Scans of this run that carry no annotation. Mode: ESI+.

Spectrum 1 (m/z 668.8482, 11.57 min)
226.9526 100
242.9286 28
294.9389 53
305.1736 20
362.9303 40
465.9029 19
484.8770 20
498.9037 26
558.8674 18
566.8957 23

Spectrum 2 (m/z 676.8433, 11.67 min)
158.9659 37
200.9532 100
226.9527 73
265.9655 16
265.9704 24
270.9781 20
336.9274 53
362.9307 41
446.9022 17
642.4939 19

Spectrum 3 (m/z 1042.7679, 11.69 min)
226.9540 100
294.9388 29
430.9139 38
498.9056 50
566.8860 73
634.8780 66
635.8849 28
702.8738 47
770.8483 32
771.8586 28

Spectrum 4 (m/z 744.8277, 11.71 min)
158.9691 30
226.9514 49
335.9754 24
336.9235 29
362.9220 31
404.9182 99
469.9256 26
472.9013 100
540.9017 36
608.8780 33

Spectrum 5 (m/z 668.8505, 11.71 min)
147.0596 18
226.9554 100
270.9758 30
313.1653 19
336.9268 23
362.9272 30
394.8927 34
430.9159 84
572.8078 19
667.0339 19

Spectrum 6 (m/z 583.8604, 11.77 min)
137.0580 15
158.9629 31
174.9363 16
178.0029 14
226.9523 100
239.1304 16
362.9227 15
378.3508 15
457.3282 17
506.3215 16

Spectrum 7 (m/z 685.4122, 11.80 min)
121.0656 45
158.9702 91
200.9557 85
336.9303 100
344.9612 52
352.9065 69
393.9154 46
411.1515 51
492.8453 62
679.5413 53

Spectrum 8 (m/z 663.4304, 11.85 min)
158.9655 16
362.9283 16
430.9053 16
447.9011 18
495.2649 84
496.2705 26
551.3268 100
552.3372 28
607.3928 75
608.3954 40

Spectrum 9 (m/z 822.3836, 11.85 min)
158.1019 10
158.9655 10
164.1467 10
226.9565 13
294.9497 10
362.9256 10
430.9248 19
685.4377 100
686.4465 38
692.8404 10

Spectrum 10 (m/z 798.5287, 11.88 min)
136.1119 100
137.1153 11
226.9532 31
268.9499 11
296.9987 11
362.9308 27
404.9231 11
430.9191 14
685.4410 34
692.8061 11

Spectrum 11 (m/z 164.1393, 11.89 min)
107.0716 6
120.0813 28
132.0776 7
134.0969 86
135.1046 100
136.1070 12
148.1140 28
149.1191 45
149.1438 7
150.1254 7

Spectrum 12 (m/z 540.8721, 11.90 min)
106.9490 15
131.9933 14
135.0016 15
193.1290 15
200.9526 100
226.9557 40
265.9639 14
282.2791 31
310.9284 15
337.2656 14

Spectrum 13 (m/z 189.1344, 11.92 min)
91.0782 15
121.0850 11
133.0937 12
134.0978 100
135.1024 37
148.1134 13
149.1172 26
159.1026 15
162.1292 14
173.1108 13

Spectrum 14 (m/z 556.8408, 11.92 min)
158.9635 100
216.9222 83
218.9368 46
226.9529 93
240.9188 35
282.0866 46
351.3098 37
366.9040 38
383.8872 34
554.8810 44

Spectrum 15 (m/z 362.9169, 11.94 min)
145.0995 12
158.9660 100
161.0167 18
179.1452 28
209.0788 16
226.9540 38
231.0698 11
232.0518 12
240.0525 14
305.2084 15

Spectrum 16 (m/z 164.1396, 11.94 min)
116.0624 8
120.0825 14
121.0876 12
134.0983 56
135.1056 100
136.1058 7
137.1089 6
148.1145 13
149.1252 15
150.1256 12

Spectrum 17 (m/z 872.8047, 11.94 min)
158.9706 22
226.9543 100
270.9889 17
430.9113 24
469.9237 17
548.8448 17
599.0809 17
599.1540 20
634.8900 18
692.7778 18

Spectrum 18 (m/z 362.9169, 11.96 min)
90.9807 59
91.9792 34
123.0832 39
158.9682 100
179.1427 88
226.9532 89
231.0670 34
305.1289 41
341.7133 34
347.1907 33

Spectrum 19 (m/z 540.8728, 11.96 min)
129.9889 16
132.9911 13
135.0029 27
158.9693 17
174.9583 13
200.9538 100
226.9436 20
270.9788 13
282.2857 15
315.0674 15

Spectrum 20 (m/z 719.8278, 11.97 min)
136.1098 15
226.9546 100
242.9214 26
243.9411 17
294.9380 33
310.9361 16
362.9273 28
401.1220 15
507.1664 16
615.5356 15

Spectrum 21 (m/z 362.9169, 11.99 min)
90.9768 40
123.0909 19
135.1223 21
158.9651 100
179.1440 42
226.9564 65
232.0509 19
240.0617 18
293.1269 24
307.2213 29

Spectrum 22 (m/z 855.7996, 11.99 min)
158.9658 33
226.9525 100
362.9263 25
381.9258 19
404.9128 25
430.9232 26
446.8982 23
447.9070 31
514.8876 36
853.7258 26

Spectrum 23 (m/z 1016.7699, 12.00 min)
226.9536 100
294.9389 19
336.9397 18
430.9011 25
474.9240 21
540.8940 27
579.8989 18
608.8851 18
608.9362 21
747.8897 18

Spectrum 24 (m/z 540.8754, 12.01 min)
135.0024 11
197.9752 10
200.9504 100
202.9943 12
226.9514 21
250.1617 20
336.9262 13
378.9204 14
507.8053 15
537.6368 14

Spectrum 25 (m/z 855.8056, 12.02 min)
197.9752 19
226.9497 100
270.9809 30
362.9298 57
378.9149 33
430.9116 18
447.9030 48
598.8453 21
683.8423 21
854.1829 19

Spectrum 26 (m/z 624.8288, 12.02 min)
158.9634 38
200.9538 23
216.9260 27
218.9200 18
226.9553 100
279.2030 20
294.9415 21
336.9620 19
355.2226 18
360.9581 21

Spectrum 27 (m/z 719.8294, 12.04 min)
158.9644 22
200.9483 11
226.9511 100
311.9303 12
350.2542 10
362.9247 9
366.9024 9
430.9144 12
446.9178 13
448.8973 10

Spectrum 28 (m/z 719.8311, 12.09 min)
158.9649 23
174.9616 16
226.9537 100
242.9332 20
336.9283 15
393.3006 18
447.8963 20
472.9038 15
527.8765 16
717.6679 15

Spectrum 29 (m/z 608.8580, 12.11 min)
135.0041 15
200.9559 93
226.9533 47
265.9659 36
268.9467 17
270.9854 24
336.9313 100
362.9252 16
498.8932 21
583.8904 18

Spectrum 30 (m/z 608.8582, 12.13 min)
123.0446 11
135.0044 17
198.9600 11
200.9532 100
209.1250 11
216.9236 11
226.9535 27
265.9651 17
268.9423 11
336.9307 23

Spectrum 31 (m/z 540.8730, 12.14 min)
132.9873 15
135.0071 32
158.9675 24
179.0754 14
186.1182 14
200.9542 100
221.9025 14
226.9518 27
265.9667 23
498.3219 14

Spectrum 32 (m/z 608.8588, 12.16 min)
200.9529 100
213.0745 21
226.9527 39
265.9637 28
336.9321 78
353.2719 19
362.9229 23
404.9172 40
405.9316 18
607.3506 20

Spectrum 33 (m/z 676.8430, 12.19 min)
200.9513 20
226.9530 38
265.9703 15
294.9412 19
336.9273 100
401.9279 25
404.9120 56
423.7794 14
472.9084 25
674.5267 18

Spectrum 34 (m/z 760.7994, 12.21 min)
158.9628 28
216.9283 25
226.9530 100
265.9591 22
270.9786 15
294.9377 21
294.9823 14
337.9373 17
352.8968 20
422.8870 15

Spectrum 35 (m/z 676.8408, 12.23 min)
158.9652 26
200.9563 19
226.9546 52
265.9615 23
270.9811 26
336.9278 100
362.9285 41
404.9179 69
430.9088 23
674.6208 22

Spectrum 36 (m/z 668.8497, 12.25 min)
200.9655 26
226.9521 100
265.9578 24
362.9241 27
394.9021 27
430.9085 60
466.2101 22
566.8802 33
634.8676 36
667.3096 22

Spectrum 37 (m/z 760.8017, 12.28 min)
200.9548 17
216.9229 15
226.9521 100
294.9509 23
352.9021 16
362.9291 31
406.1260 14
420.8892 19
430.9111 17
757.4917 14

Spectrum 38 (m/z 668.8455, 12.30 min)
158.9635 21
226.9529 100
294.9394 19
352.9101 17
362.9329 33
430.9151 59
465.2283 14
498.9034 27
568.9156 12
634.8809 12

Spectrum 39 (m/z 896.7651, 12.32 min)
226.9537 100
294.9411 33
362.9266 42
420.8723 33
422.8967 21
430.9192 53
488.8759 25
540.8873 22
556.8679 36
812.8438 23

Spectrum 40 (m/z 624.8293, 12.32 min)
158.9661 36
200.9533 33
216.9229 40
218.9232 22
226.9530 100
263.1020 16
281.9673 13
352.9019 20
558.8393 12
621.9056 14

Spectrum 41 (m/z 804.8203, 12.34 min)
226.9518 100
270.9687 17
294.9527 15
362.9291 20
414.2773 15
430.9164 27
517.4993 19
566.8839 23
634.8865 26
770.8334 18

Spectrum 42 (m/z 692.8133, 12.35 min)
158.9610 28
216.9245 36
226.9530 100
270.9829 18
352.9045 20
353.0554 24
362.9253 21
363.9145 16
404.9143 17
430.9191 23

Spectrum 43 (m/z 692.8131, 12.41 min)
200.9526 64
216.9202 35
218.9199 36
226.9528 100
294.9324 28
336.9342 34
352.8981 53
362.9255 40
430.9172 24
472.9080 30

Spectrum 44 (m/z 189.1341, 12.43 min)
116.0584 16
121.9677 18
134.0975 100
134.1251 19
135.1014 43
145.0890 17
148.1119 35
149.1229 36
170.1094 16
187.1261 30

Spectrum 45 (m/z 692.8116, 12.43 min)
158.9626 24
200.9566 36
216.9223 20
218.9158 24
226.9543 100
352.9071 21
362.9098 15
363.9189 16
366.9102 30
404.9273 15

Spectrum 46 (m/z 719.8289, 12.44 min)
158.9666 30
200.9535 30
226.9561 100
242.9255 23
243.9423 66
310.9263 27
380.9666 18
430.9115 35
498.9182 20
716.8018 18

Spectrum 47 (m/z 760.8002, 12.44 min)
216.9243 29
226.9542 100
336.9308 31
352.9014 46
353.9091 19
354.9131 18
362.9206 25
404.9177 29
420.8921 27
430.9184 25

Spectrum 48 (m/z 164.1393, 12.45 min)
107.0768 17
119.0741 12
120.0840 33
134.0982 92
135.1057 100
136.1087 19
147.1083 12
148.1150 28
149.1203 33
161.8337 9

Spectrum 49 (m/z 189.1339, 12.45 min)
107.0753 14
131.0725 12
133.0967 13
134.0992 100
135.1017 21
136.1041 13
149.1245 31
158.1009 14
174.1117 16
176.1026 15

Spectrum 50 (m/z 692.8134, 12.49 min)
158.9630 24
168.0768 15
216.9240 33
226.9536 100
336.9325 23
352.8974 28
362.9261 27
379.9201 15
447.3351 17
472.9034 16

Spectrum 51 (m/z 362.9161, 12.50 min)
90.9783 28
149.1033 16
158.9662 100
179.1386 12
181.0803 12
211.8353 12
226.9544 25
230.0655 12
232.0553 23
240.0579 22

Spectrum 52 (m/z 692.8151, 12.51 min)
200.9549 30
216.9219 36
218.9262 27
226.9533 100
281.1382 17
311.9334 22
336.9268 27
352.8946 22
354.8956 29
502.8796 21

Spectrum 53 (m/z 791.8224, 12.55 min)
135.0038 16
158.9638 17
226.9507 100
227.9640 18
228.9566 16
258.9154 16
350.9749 18
430.9269 40
498.2276 17
516.9397 17

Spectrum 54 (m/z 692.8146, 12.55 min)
200.9552 30
216.9245 43
217.9268 18
226.9513 100
294.9351 20
336.9267 45
352.8941 22
354.9013 20
362.9236 21
404.9103 22

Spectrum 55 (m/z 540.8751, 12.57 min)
132.9864 11
158.9650 27
197.9831 11
200.9532 100
201.1826 10
201.9483 11
226.9544 24
266.9657 10
269.0215 11
270.9815 10

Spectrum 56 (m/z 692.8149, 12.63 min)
200.9513 27
216.9221 34
218.9188 19
226.9524 100
270.9764 20
336.9287 21
352.9091 32
362.9255 26
385.2668 30
404.9150 24

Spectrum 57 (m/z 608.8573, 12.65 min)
200.9534 53
226.9544 36
265.9652 19
270.9818 15
336.9293 100
337.9335 15
401.9353 13
404.9110 34
605.4877 16
606.3989 12

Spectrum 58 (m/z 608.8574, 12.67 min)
200.9521 100
226.9487 36
226.9707 24
265.9542 16
270.9791 16
336.9268 94
362.9264 26
404.9161 27
405.9111 16
430.9198 33

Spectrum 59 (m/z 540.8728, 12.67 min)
132.9904 30
135.0034 24
158.9673 17
190.0860 16
197.9807 23
200.9546 100
226.8980 20
270.9807 23
336.9225 17
359.1830 15

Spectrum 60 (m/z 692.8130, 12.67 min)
200.9556 28
216.9227 46
226.9130 14
226.9534 100
265.9526 14
270.9807 14
352.8962 16
363.9358 15
432.9150 14
435.1830 15

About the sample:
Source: Acropora yongei
Instrument: maXis
Preparation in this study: Coral tissue extracted in 70% methanol, amitriptyline standard added, methanol blanks on 96-well plates; UPLC C18 with maXis Q-TOF, positive ESI, data-dependent MS/MS.
Sample: method: C18 UPLC, positive ESI, maXis Q-TOF; extract: 70% methanol; material: coral tissue extract
Title: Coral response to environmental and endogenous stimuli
